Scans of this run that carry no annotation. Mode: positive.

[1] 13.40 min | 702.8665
> 50 %: 226.9506. 20–50 %: 158.9641. 5–20 %: 126.0817 / 132.1010 / 136.1229 / 140.1604 / 185.1181 / 196.9845 / 198.9812 / 209.1418 / 216.9267 / 226.8940 / 226.9929 / 227.9564 / 228.9529 / 271.1473 / 294.8745 / 303.1340 / 325.0207 / 336.9329 / 362.9230 / 372.2144 / 381.6697 / 396.3386 / 447.3307 / 494.9973 / 496.3089 / 517.3311 / 526.7167 / 591.5266 / 669.4146 / 669.9966 / 670.9531 / 690.8613 / 699.6526 / 700.8313.

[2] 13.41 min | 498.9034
> 50 %: 158.9628 / 226.9503. 20–50 %: 141.0950 / 158.8307 / 214.1392 / 229.0034 / 442.3606. 5–20 %: 100.9238 / 273.0383 / 368.2087. ≤ 5 %: 165.0061.

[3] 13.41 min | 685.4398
> 50 %: 122.1013 / 177.0834 / 189.1366 / 197.9802 / 201.0840 / 226.9580 / 266.9685 / 330.3600 / 420.8364 / 430.9073 / 535.2148 / 682.5634 / 682.6101 / 683.4648 / 683.7702. 20–50 %: 97.0292 / 158.9600 / 205.1201 / 213.1356 / 227.0079 / 252.8991 / 281.0550 / 301.0377 / 362.9345 / 397.2068 / 419.2170 / 496.7124 / 587.5639 / 615.5872 / 617.3415 / 619.4004 / 669.5639 / 682.4749 / 682.9846 / 683.4337 / 683.6000.

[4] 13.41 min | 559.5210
> 50 %: 557.4269 / 559.5253. 20–50 %: 158.9650 / 175.9464 / 205.0403 / 226.9479 / 229.0155 / 230.9290 / 289.9057 / 330.1322 / 357.1376 / 524.3624 / 557.4645. 5–20 %: 306.6893 / 323.1646 / 525.8492 / 536.6431 / 543.8691. ≤ 5 %: 347.3140.

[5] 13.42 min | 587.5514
> 50 %: 587.5475. ≤ 5 %: 176.0231 / 187.8907 / 202.9484 / 210.8090 / 226.9512 / 243.2417 / 263.0130 / 280.0886 / 281.0420 / 309.8381 / 316.7038 / 321.0682 / 331.9795 / 349.7408 / 385.1699 / 396.9892 / 407.1819 / 419.1238 / 419.1728 / 444.4692 / 447.0451 / 487.9207 / 491.7045 / 546.5652 / 549.6125 / 550.4854 / 551.0786 / 554.1385 / 570.0780 / 570.8148 / 582.5361 / 584.3923 / 584.7747 / 585.5633 / 585.9086.

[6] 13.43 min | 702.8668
> 50 %: 158.9626 / 226.9497. 20–50 %: 669.9620. 5–20 %: 128.9513 / 135.0686 / 181.0787 / 197.9776 / 219.8417 / 226.8823 / 227.9551 / 228.9554 / 244.9675 / 292.9640 / 294.9380 / 298.9284 / 311.2902 / 343.1984 / 362.8326 / 362.9323 / 363.9457 / 377.2736 / 389.2351 / 430.9037 / 430.9326 / 433.3033 / 440.9390 / 473.3344 / 508.3714 / 669.4412 / 669.4772 / 669.5184 / 670.4818 / 699.4103 / 699.6313 / 701.1273 / 701.2696.

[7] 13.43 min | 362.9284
> 50 %: 158.9607. 20–50 %: 150.1341 / 152.1012 / 154.0144 / 226.9512 / 227.0352.

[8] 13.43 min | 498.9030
> 50 %: 158.9657 / 226.9495. 20–50 %: 496.3272. 5–20 %: 101.9804 / 158.0193 / 159.9692 / 161.0282 / 162.9382 / 164.0095 / 177.0889 / 227.1732 / 227.9568 / 304.8000 / 311.3008 / 353.0800 / 367.8121 / 495.7820 / 496.2652. ≤ 5 %: 146.0145.

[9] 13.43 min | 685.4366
> 50 %: 685.4316. 20–50 %: 226.9503. 5–20 %: 95.0864 / 122.0935 / 129.9880 / 137.0116 / 158.9639 / 159.9743 / 224.1892 / 251.0291 / 265.9688 / 281.9336 / 295.9524 / 305.1614 / 320.1559 / 333.2318 / 348.2349 / 352.3100 / 353.3156 / 436.0461 / 440.4335 / 445.4432 / 448.3463 / 460.0703 / 461.3561 / 469.4066 / 483.7707 / 582.8174 / 599.9410 / 607.1630 / 613.2249 / 629.5223 / 641.4281 / 674.1768 / 676.5354 / 683.6318.

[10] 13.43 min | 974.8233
> 50 %: 226.9497 / 362.9226 / 430.9163. 20–50 %: 294.9370. 5–20 %: 98.9225 / 129.9778 / 145.9592 / 158.9643 / 227.9496 / 227.9672 / 265.9780 / 305.1614 / 363.9253 / 364.9359 / 366.9042 / 409.1602 / 413.7626 / 420.8900 / 430.0365 / 430.9574 / 453.0830 / 465.2046 / 498.1291 / 498.9103 / 498.9557 / 499.9056 / 572.2137 / 588.5203 / 641.4792 / 703.8704 / 709.0175 / 709.7961 / 770.8141 / 807.0651 / 907.5347 / 927.7438.

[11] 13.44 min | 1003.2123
> 50 %: 226.9540. 20–50 %: 158.9690 / 176.1895 / 213.0022 / 243.9282 / 246.0746 / 266.9656 / 271.8691 / 296.7675 / 362.9242 / 375.9565 / 393.1993 / 435.8799 / 447.8848 / 460.1172 / 498.8223 / 515.9112 / 524.8119 / 577.3623 / 587.5646 / 624.8420 / 647.0709 / 702.8727 / 838.4626 / 1001.1738 / 1001.2155 / 1001.6202 / 1003.2202. 5–20 %: 128.1215 / 294.9433 / 341.2470 / 441.9363 / 713.4974 / 729.8313 / 733.4436 / 931.6824.

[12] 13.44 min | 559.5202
> 50 %: 559.5245. 20–50 %: 130.9963 / 137.0139 / 158.9614 / 216.9270 / 228.9947 / 284.8553 / 434.3977 / 515.4366. 5–20 %: 222.9988 / 281.2957 / 360.2516 / 362.4270 / 388.2815 / 398.7082 / 419.2420 / 432.2971 / 500.2102 / 511.3194 / 557.4465. ≤ 5 %: 118.9472.

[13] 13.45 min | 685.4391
> 50 %: 685.4367. 5–20 %: 122.1061 / 129.9894 / 130.9921 / 134.9926 / 252.8716 / 297.2728 / 300.9076 / 312.3313 / 333.1708 / 334.2070 / 353.8441 / 425.3166 / 436.2093 / 517.2153 / 596.6758 / 617.5143 / 625.2415 / 658.0391 / 683.6334 / 683.8040. ≤ 5 %: 158.9662 / 238.1536 / 281.9276 / 290.1203 / 336.9268 / 381.9590 / 465.2213 / 498.2813 / 529.3805 / 551.3743 / 598.3300 / 615.5203 / 654.0016 / 679.4028 / 682.5450.

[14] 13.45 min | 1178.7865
> 50 %: 158.9636 / 226.9501 / 362.9284 / 430.9222. 20–50 %: 98.0714 / 200.9521 / 248.0649 / 292.9954 / 294.9286 / 395.2274 / 498.9013 / 536.7881 / 566.8876 / 567.9145 / 634.8702 / 701.5507 / 702.8405 / 731.8130 / 739.1592 / 770.8345 / 838.8451 / 908.8804 / 1176.1752. 5–20 %: 265.9659 / 301.2149 / 311.9234 / 364.9292 / 466.2823 / 510.8302 / 545.4736 / 564.9019 / 579.3022 / 613.5714 / 634.9044 / 974.8880 / 1013.4997.

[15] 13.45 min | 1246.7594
> 50 %: 226.9490. 20–50 %: 158.9643 / 242.9276 / 362.9290 / 364.9292 / 412.9583 / 430.9151 / 447.9093 / 459.8281 / 498.9077 / 498.9435 / 511.2082 / 566.8836 / 587.5634 / 588.5463 / 634.8916 / 702.8581 / 884.5997. 5–20 %: 227.9603 / 265.9531 / 270.9746 / 294.9428 / 363.9198 / 398.2085 / 406.9098 / 408.8794 / 421.9779 / 466.2256 / 499.8909 / 635.8617 / 645.8276 / 670.3288 / 780.8834 / 838.8451 / 871.0077 / 1043.2350.

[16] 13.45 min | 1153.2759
> 50 %: 226.9514 / 362.9266 / 469.9122 / 1151.2792. 20–50 %: 158.9709 / 198.9651 / 202.9631 / 228.9591 / 243.9394 / 259.0360 / 303.9395 / 320.8586 / 326.9012 / 360.1845 / 378.8883 / 401.0414 / 411.0999 / 415.1412 / 430.9048 / 434.9050 / 472.8897 / 495.2914 / 498.8963 / 540.8907 / 565.8958 / 587.5412 / 605.9488 / 626.8700 / 644.4728 / 686.4556 / 700.8549 / 703.8562 / 769.6284 / 1042.7079 / 1088.2008 / 1151.7623.

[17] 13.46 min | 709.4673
> 50 %: 129.9872 / 158.9580 / 173.1126 / 226.9526 / 564.4243 / 607.3975 / 641.4882 / 689.2065 / 707.4907. 20–50 %: 148.0082 / 199.0971 / 200.9436 / 209.0562 / 227.0807 / 265.9716 / 266.9500 / 283.2760 / 301.2218 / 307.0181 / 325.3054 / 350.0655 / 370.0341 / 407.3315 / 430.9213 / 439.1631 / 495.4420 / 503.2384 / 551.3416 / 635.5205 / 639.5760 / 642.4203 / 643.4583 / 672.4536 / 674.6126 / 689.6507 / 695.2966.

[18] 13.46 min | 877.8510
> 50 %: 226.9506. 20–50 %: 265.9641 / 401.9366. 5–20 %: 109.0929 / 129.9941 / 158.9643 / 197.9641 / 200.9513 / 227.9603 / 257.0346 / 266.9695 / 332.9928 / 336.9232 / 377.2707 / 404.9249 / 427.1985 / 437.2200 / 439.1364 / 441.9772 / 447.9130 / 491.9175 / 516.3329 / 525.3994 / 566.9283 / 601.1911 / 651.8555 / 729.0643 / 733.3322 / 742.5342 / 744.3848 / 758.4715 / 840.7427 / 860.6127 / 874.1649 / 874.5732 / 874.6533.

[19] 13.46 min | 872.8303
> 50 %: 158.9681 / 226.9545 / 362.9276. 20–50 %: 115.0532 / 129.9968 / 152.9988 / 182.9641 / 210.1281 / 227.9603 / 228.9621 / 253.8790 / 265.9642 / 294.9364 / 380.2338 / 401.9122 / 401.9427 / 405.9147 / 430.9174 / 467.0954 / 469.9271 / 498.9035 / 498.9435 / 530.4067 / 531.2000 / 567.8907 / 589.5530 / 593.2581 / 605.8949 / 634.8845 / 677.3345 / 791.4808 / 807.4968 / 835.5856 / 838.5396 / 841.0486 / 870.6639.

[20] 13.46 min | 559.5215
> 50 %: 559.5230. 20–50 %: 158.9593 / 226.9482 / 276.2784 / 357.1577 / 410.7974 / 504.9678 / 540.1411 / 557.4587. 5–20 %: 176.0632 / 276.2321 / 310.9610 / 459.7214 / 471.4323 / 477.5495 / 524.2230 / 527.8109 / 529.1149 / 530.7231 / 551.6969 / 556.3582 / 556.8371. ≤ 5 %: 528.3186.

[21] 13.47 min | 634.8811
> 50 %: 158.9651 / 226.9529. 5–20 %: 98.8851 / 120.9945 / 129.9894 / 155.1456 / 159.9696 / 184.8860 / 198.9679 / 227.0777 / 227.9565 / 228.1347 / 228.9651 / 240.0247 / 252.8652 / 283.2659 / 288.1371 / 293.0771 / 310.3296 / 312.3031 / 329.2444 / 362.9277 / 374.8469 / 423.1603 / 457.3688 / 598.3942 / 601.3619 / 603.4967 / 632.4485 / 632.5036 / 632.5887 / 633.0093 / 633.1765. ≤ 5 %: 126.1247 / 229.1820 / 532.4760.

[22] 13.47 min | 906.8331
> 50 %: 226.9524. 20–50 %: 158.9662 / 362.9268 / 430.9039. 5–20 %: 109.8864 / 128.9567 / 133.9079 / 184.0777 / 208.0330 / 226.1250 / 227.9513 / 242.0487 / 242.9320 / 255.9226 / 256.9612 / 265.9721 / 290.9175 / 294.9347 / 294.9644 / 296.9915 / 339.2800 / 401.9387 / 416.3059 / 433.2050 / 455.3280 / 498.9030 / 512.3068 / 545.2877 / 566.9017 / 587.5565 / 770.8602 / 833.4181 / 845.3948 / 872.1065 / 873.5527 / 903.6821.

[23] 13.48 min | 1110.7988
> 50 %: 226.9487 / 430.9181. 20–50 %: 265.9591 / 362.9293 / 401.9387 / 431.9289 / 498.9042 / 658.8051. 5–20 %: 158.9677 / 215.1985 / 219.9518 / 294.9373 / 314.8619 / 319.0501 / 336.9487 / 344.8346 / 347.2263 / 363.0610 / 363.9451 / 397.2242 / 434.7349 / 445.3393 / 463.8744 / 465.2226 / 499.9074 / 537.9323 / 542.9571 / 566.8946 / 568.8920 / 635.8768 / 704.8969 / 747.5267 / 749.5088 / 770.7884 / 773.5204 / 1023.6757.

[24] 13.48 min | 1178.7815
> 50 %: 158.9618 / 226.9495 / 362.9248 / 430.9115. 20–50 %: 227.9633 / 252.9633 / 287.9345 / 319.2172 / 365.3019 / 498.9034 / 566.8983 / 677.4070 / 703.8510 / 759.0966 / 769.5898 / 770.8796 / 838.8509 / 853.4286 / 906.8235 / 1111.2020. 5–20 %: 113.8820 / 232.2110 / 281.9443 / 294.9576 / 340.3146 / 431.9331 / 499.8954 / 519.2451 / 587.5471 / 588.5555 / 635.8768 / 657.5235 / 702.8367 / 781.8403 / 789.4496 / 1148.8079.

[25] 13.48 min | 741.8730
> 50 %: 158.9627 / 226.9525 / 265.9625 / 413.2780. 20–50 %: 162.8268 / 198.9511 / 200.9521 / 242.9227 / 268.9667 / 269.9567 / 301.1977 / 336.9224 / 404.9258 / 415.2625 / 419.0067 / 433.1469 / 437.1909 / 457.2454 / 466.2093 / 470.2144 / 485.2745 / 506.2119 / 507.1380 / 510.8527 / 551.5099 / 573.1534 / 624.8535 / 676.1489 / 701.4347 / 708.4735 / 711.2097 / 725.5388 / 726.7554 / 727.5628 / 738.5046 / 739.5214.

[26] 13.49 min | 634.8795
> 50 %: 158.9643 / 226.9513. 5–20 %: 100.0263 / 111.0137 / 114.1475 / 127.1189 / 129.9938 / 134.9231 / 159.9720 / 160.9679 / 162.9435 / 174.0354 / 186.1816 / 228.0022 / 253.0233 / 265.9621 / 283.2653 / 294.9368 / 297.2862 / 302.2552 / 310.3152 / 311.2960 / 352.8972 / 354.2895 / 362.9174 / 437.9815 / 464.8647 / 488.3524 / 499.3877 / 568.2413 / 576.6508 / 598.9033 / 631.5273 / 632.4129 / 632.5100 / 633.1689.

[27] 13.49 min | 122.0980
> 50 %: 106.0639 / 107.0722 / 122.0985.

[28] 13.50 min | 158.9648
> 50 %: 131.0690 / 145.0752 / 146.0844. 20–50 %: 96.9863 / 115.0573 / 118.0677 / 130.1300 / 132.0579 / 142.0640 / 143.0740 / 144.0732.

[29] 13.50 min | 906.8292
> 50 %: 226.9522. 20–50 %: 158.9640 / 227.9488 / 294.9393 / 362.9215 / 430.9096. 5–20 %: 139.1822 / 147.0942 / 181.0040 / 181.0468 / 193.0550 / 197.9723 / 265.9524 / 295.0872 / 311.0063 / 329.2477 / 358.0080 / 363.9561 / 379.0352 / 412.2101 / 431.9259 / 434.8839 / 465.2037 / 472.8936 / 583.8278 / 587.4835 / 703.5215 / 730.2410 / 742.4250 / 838.8270 / 838.8904 / 839.0807 / 873.6286 / 903.0686 / 903.1344 / 904.7560.

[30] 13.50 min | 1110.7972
> 50 %: 226.9524 / 362.9258. 20–50 %: 158.9650 / 294.9350 / 430.9149 / 498.9034 / 566.8656. 5–20 %: 120.0134 / 151.8462 / 216.9215 / 227.9418 / 262.1426 / 265.9589 / 281.0458 / 295.9391 / 367.9043 / 396.8550 / 401.9263 / 408.9797 / 431.9398 / 443.3293 / 457.1938 / 469.3420 / 469.9033 / 469.9421 / 499.9216 / 542.9102 / 564.4095 / 566.9091 / 566.9847 / 634.8779 / 755.5356 / 770.8451 / 793.5196 / 807.7618 / 884.4923.

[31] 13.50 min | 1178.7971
> 50 %: 226.9511 / 430.9257 / 566.8898. 20–50 %: 362.9298 / 498.9063. 5–20 %: 117.9683 / 158.9698 / 210.1683 / 240.1880 / 255.0090 / 265.9604 / 275.1479 / 294.9504 / 304.9811 / 363.9220 / 404.9405 / 418.9411 / 433.9049 / 469.9421 / 488.8759 / 498.5697 / 500.8960 / 500.9679 / 597.7794 / 634.8839 / 659.9288 / 690.1990 / 702.2935 / 702.8548 / 704.8669 / 737.8442 / 796.2130 / 856.4947 / 906.8046 / 1168.3647 / 1170.7947.

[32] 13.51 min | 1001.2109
> 50 %: 158.9618 / 226.9499 / 265.9594 / 329.2477 / 336.9228 / 750.1021 / 771.1302 / 913.9809. 20–50 %: 129.9887 / 141.9833 / 226.8436 / 241.0030 / 252.9663 / 270.9743 / 270.9870 / 272.8582 / 289.0667 / 341.2695 / 355.0654 / 430.9044 / 430.9705 / 448.2037 / 454.1604 / 461.8785 / 491.8817 / 498.9164 / 537.8625 / 556.8741 / 591.1749 / 608.8864 / 685.4072 / 795.6178 / 809.5560 / 868.6354 / 969.6864 / 999.3390.

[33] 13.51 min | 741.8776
> 50 %: 197.9751 / 200.9455 / 226.9503 / 265.9624 / 414.2816 / 434.9503. 20–50 %: 116.9179 / 129.9851 / 132.9858 / 158.9648 / 191.0250 / 221.9749 / 224.9889 / 229.0010 / 249.1756 / 252.7669 / 273.1907 / 299.1284 / 355.2154 / 357.2851 / 362.9203 / 373.0107 / 384.2024 / 400.2124 / 404.8925 / 415.2585 / 439.8579 / 443.3251 / 456.3176 / 481.3710 / 489.2588 / 541.8858 / 697.6071 / 706.4717 / 724.4279 / 739.4941.

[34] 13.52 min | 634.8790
> 50 %: 158.9642 / 226.9513. 20–50 %: 227.9570. 5–20 %: 138.8466 / 139.8428 / 159.9694 / 162.9460 / 167.0080 / 171.0185 / 218.9753 / 226.8495 / 228.9588 / 248.7861 / 267.1025 / 283.2724 / 311.2962 / 329.2584 / 361.1139 / 385.2328 / 397.3784 / 409.3177 / 430.9042 / 536.6030 / 562.8359 / 569.4183 / 587.6088 / 598.3876 / 609.1122 / 612.8610 / 621.4944 / 631.5221 / 632.1850 / 632.4478.

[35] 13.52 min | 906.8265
> 50 %: 226.9514 / 362.9230. 20–50 %: 430.9155. 5–20 %: 147.0652 / 156.1461 / 158.9679 / 159.9719 / 176.8958 / 197.9695 / 200.9462 / 210.9855 / 221.1246 / 226.8843 / 227.9556 / 228.9585 / 248.9839 / 264.1572 / 265.9620 / 291.8922 / 294.9456 / 317.1187 / 326.0988 / 417.4107 / 432.8730 / 452.5372 / 452.9861 / 498.9051 / 507.1610 / 524.8195 / 546.4123 / 566.8785 / 570.3686 / 634.8595 / 805.5740 / 817.5659 / 830.8392.

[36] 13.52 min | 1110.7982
> 50 %: 226.9496 / 362.9253. 20–50 %: 430.9146. 5–20 %: 158.9591 / 158.9791 / 165.8270 / 184.8993 / 198.9592 / 207.0578 / 270.1133 / 282.0409 / 294.9318 / 295.9424 / 304.9671 / 321.7680 / 332.9161 / 369.1918 / 397.1562 / 400.8058 / 401.9388 / 431.9294 / 460.8951 / 461.8698 / 469.8988 / 498.8958 / 499.8752 / 523.3023 / 566.8744 / 567.9043 / 634.8854 / 703.9135 / 728.4617 / 770.8647 / 788.2747 / 893.2682 / 942.2291.

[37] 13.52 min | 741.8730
> 50 %: 129.9888 / 158.9650 / 200.9542 / 226.9491 / 238.9772 / 246.1873 / 577.2721 / 583.4958 / 671.5034 / 680.2115 / 725.5509. 20–50 %: 122.9837 / 129.1080 / 134.9970 / 221.9748 / 264.9147 / 265.9632 / 268.9370 / 271.0197 / 284.9900 / 295.1418 / 311.0203 / 312.2852 / 330.2379 / 336.9337 / 362.9278 / 375.2357 / 412.1574 / 434.8879 / 496.3056 / 651.8344 / 679.1790 / 726.5929 / 738.5091 / 739.4957 / 739.6183.

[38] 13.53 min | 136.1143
> 50 %: 106.0641 / 107.0671. 20–50 %: 120.0810 / 121.0951 / 121.1389 / 136.1139.

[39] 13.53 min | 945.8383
> 50 %: 226.9511. 20–50 %: 152.9715 / 158.9605 / 270.9907 / 362.9196 / 401.9385 / 472.9627 / 534.0886 / 663.3484. 5–20 %: 129.9779 / 174.0905 / 207.0836 / 226.8076 / 265.9617 / 266.9657 / 282.1211 / 294.9353 / 301.1282 / 331.2332 / 336.9218 / 355.1924 / 404.9131 / 430.9099 / 435.1162 / 439.1306 / 447.8918 / 462.3233 / 471.9331 / 499.9882 / 567.8948 / 653.8838 / 665.3748 / 720.7736 / 739.4614 / 910.5901 / 943.0540.

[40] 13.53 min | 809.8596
> 50 %: 226.9518 / 265.9632. 20–50 %: 129.9825 / 158.9651 / 197.9762 / 200.9546 / 216.9302 / 221.9719 / 241.9988 / 244.8370 / 247.0969 / 267.0895 / 275.2072 / 282.2047 / 306.8922 / 332.8980 / 336.9118 / 362.9278 / 401.9286 / 406.9012 / 409.6963 / 412.9417 / 418.1633 / 430.9219 / 432.9020 / 437.1903 / 468.8855 / 537.9144 / 579.1242 / 634.8475 / 693.0671 / 695.6055 / 712.8870 / 741.5140 / 777.5767 / 783.9054.

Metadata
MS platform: impact
Study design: Leaf extracts of several Rubiaceae species (Psychotria, Palicourea, Coussarea) were profiled by LC-MS for metabolite comparison across species. Samples were run at different dilutions with several biological replicates per species.
Run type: blank
Project: Psychotria Plant Extracts
Accession: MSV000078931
